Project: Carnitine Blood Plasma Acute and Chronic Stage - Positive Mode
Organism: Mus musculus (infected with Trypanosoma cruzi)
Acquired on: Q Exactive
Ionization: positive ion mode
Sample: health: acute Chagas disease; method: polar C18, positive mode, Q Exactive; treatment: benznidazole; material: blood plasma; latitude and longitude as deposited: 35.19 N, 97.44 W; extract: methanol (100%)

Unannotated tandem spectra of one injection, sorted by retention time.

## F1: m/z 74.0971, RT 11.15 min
#M/Z	rel_int
56.0502	17
57.0343	2
58.0659	1
59.0736	1
74.0970	100

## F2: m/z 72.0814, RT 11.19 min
#M/Z	rel_int
53.0393	1
54.0346	1
55.0186	6
55.0550	25
56.0502	2
57.0581	10
70.0658	1
72.0814	100

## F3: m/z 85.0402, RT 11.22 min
#M/Z	rel_int
56.0503	9
57.0454	8
58.0659	61
68.0501	100
85.0402	84

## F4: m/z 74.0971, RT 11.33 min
#M/Z	rel_int
56.0502	16
57.0343	1
74.0970	100

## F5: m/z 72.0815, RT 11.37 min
#M/Z	rel_int
53.0393	1
54.0346	1
55.0186	6
55.0550	23
56.0502	2
57.0581	10
70.0658	1
72.0814	100

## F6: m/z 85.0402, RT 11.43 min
#M/Z	rel_int
56.0501	6
57.0454	6
58.0659	74
68.0501	100
85.0402	65

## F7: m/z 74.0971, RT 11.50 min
#M/Z	rel_int
56.0502	17
57.0343	2
57.0706	1
58.0660	1
59.0736	1
74.0970	100

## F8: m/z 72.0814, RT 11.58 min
#M/Z	rel_int
53.0393	1
54.0346	1
55.0186	6
55.0550	24
56.0502	2
57.0581	11
70.0658	2
72.0814	100

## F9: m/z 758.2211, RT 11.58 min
#M/Z	rel_int
60.0816	3
73.0474	41
86.0970	23
91.0578	80
114.0736	29
125.0001	16
149.0449	28
167.0555	50
184.0734	77
190.0715	4
221.0846	7
225.0430	29
227.0215	8
239.0943	24
266.9985	12
268.9777	7
281.0505	12
283.0309	15
285.0099	14
299.0612	100
341.0183	6
342.9964	4
344.9762	18
355.0699	16
359.0278	30
415.0357	20
429.0888	21
503.1059	11

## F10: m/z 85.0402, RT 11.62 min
#M/Z	rel_int
56.0502	8
57.0455	7
58.0659	73
68.0501	100
85.0402	98

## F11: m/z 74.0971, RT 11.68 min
#M/Z	rel_int
56.0502	17
57.0343	1
58.0659	1
74.0970	100

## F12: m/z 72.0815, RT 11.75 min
#M/Z	rel_int
53.0394	1
54.0346	1
55.0186	8
55.0550	27
56.0502	2
57.0581	11
70.0657	1
72.0814	100

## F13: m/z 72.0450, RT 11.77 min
#M/Z	rel_int
53.0393	3
54.0346	4
55.0186	25
55.0550	100
56.0502	8
57.0580	39
70.0657	6
72.0450	50

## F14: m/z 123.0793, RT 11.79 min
#M/Z	rel_int
54.0346	2
81.0453	4
82.0531	100
95.0496	9
95.0606	3
96.0561	2
96.0635	2
96.0809	2
106.0653	2
123.0791	11

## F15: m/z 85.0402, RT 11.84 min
#M/Z	rel_int
56.0503	5
57.0455	7
58.0659	70
68.0501	100
85.0402	80

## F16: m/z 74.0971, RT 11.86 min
#M/Z	rel_int
56.0502	15
57.0343	2
58.0659	1
70.1008	1
74.0970	100

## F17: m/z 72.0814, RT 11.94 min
#M/Z	rel_int
53.0393	1
54.0346	1
55.0186	6
55.0550	26
56.0502	2
57.0580	11
70.0657	1
72.0814	100

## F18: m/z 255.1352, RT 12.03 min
#M/Z	rel_int
55.0548	9
57.0707	13
83.0863	7
95.0859	10
128.0625	5
173.0819	9
175.0980	6
195.1381	10
214.1078	9
219.2124	6
228.1236	8
255.1377	100

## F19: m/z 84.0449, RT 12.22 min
#M/Z	rel_int
56.0502	20
84.0449	100

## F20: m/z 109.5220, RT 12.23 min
#M/Z	rel_int
72.9376	4
77.9993	13
86.0068	5
87.0045	100
90.9482	3
96.0096	14
98.0138	4

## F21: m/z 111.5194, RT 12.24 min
#M/Z	rel_int
78.9995	2
79.9969	2
88.0047	100
89.0023	50
97.0099	51
98.0075	25
100.0119	10

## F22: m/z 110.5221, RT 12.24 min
#M/Z	rel_int
72.9377	6
77.9992	15
78.9995	3
87.0045	91
88.0047	100
90.9481	3
96.0097	11
97.0099	50
99.0140	3
106.0153	2

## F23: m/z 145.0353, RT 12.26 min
#M/Z	rel_int
60.9872	5
62.9298	36
78.9976	7
97.0080	11
99.0445	3
103.9559	13
104.0088	4
121.9663	82
122.0194	100
140.0298	8
145.0353	20

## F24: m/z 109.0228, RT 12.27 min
#M/Z	rel_int
65.9930	2
67.0550	7
70.9425	4
71.9409	8
74.9982	13
77.0016	12
81.0704	4
84.0034	3
86.0069	100
89.0088	5
95.0121	12
98.0140	41
109.0228	9

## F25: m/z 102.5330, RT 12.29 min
#M/Z	rel_int
56.9655	100
57.8957	3
70.0132	5
79.0184	42
88.0235	15

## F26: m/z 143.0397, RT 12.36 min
#M/Z	rel_int
60.9872	8
78.9976	17
97.0080	38
101.9496	4
102.0134	13
118.9676	9
119.9599	2
120.0238	100
138.0342	44

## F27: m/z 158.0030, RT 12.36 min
#M/Z	rel_int
60.9870	2
75.9360	3
78.9976	27
97.0080	70
106.9923	67
112.1123	2
116.9613	3
120.0238	8
125.0026	100
130.0080	15
134.9723	2
148.0185	14
158.0030	4

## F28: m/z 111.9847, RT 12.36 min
#M/Z	rel_int
59.9310	3
68.0080	3
70.0656	3
70.9584	15
77.0133	4
79.9971	4
88.0046	9
88.9688	4
89.0023	100
97.0099	4
98.0076	63
100.0112	9
107.0128	5

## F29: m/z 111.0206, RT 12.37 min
#M/Z	rel_int
77.0133	2
78.9998	2
88.0047	100
97.0099	53
100.0118	2
106.0153	2

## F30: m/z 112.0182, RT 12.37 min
#M/Z	rel_int
55.9351	3
70.9424	4
70.9585	20
77.0133	3
79.9973	4
88.0048	5
88.9690	5
89.0024	100
97.0101	3
98.0076	55
100.0117	4
112.0184	3
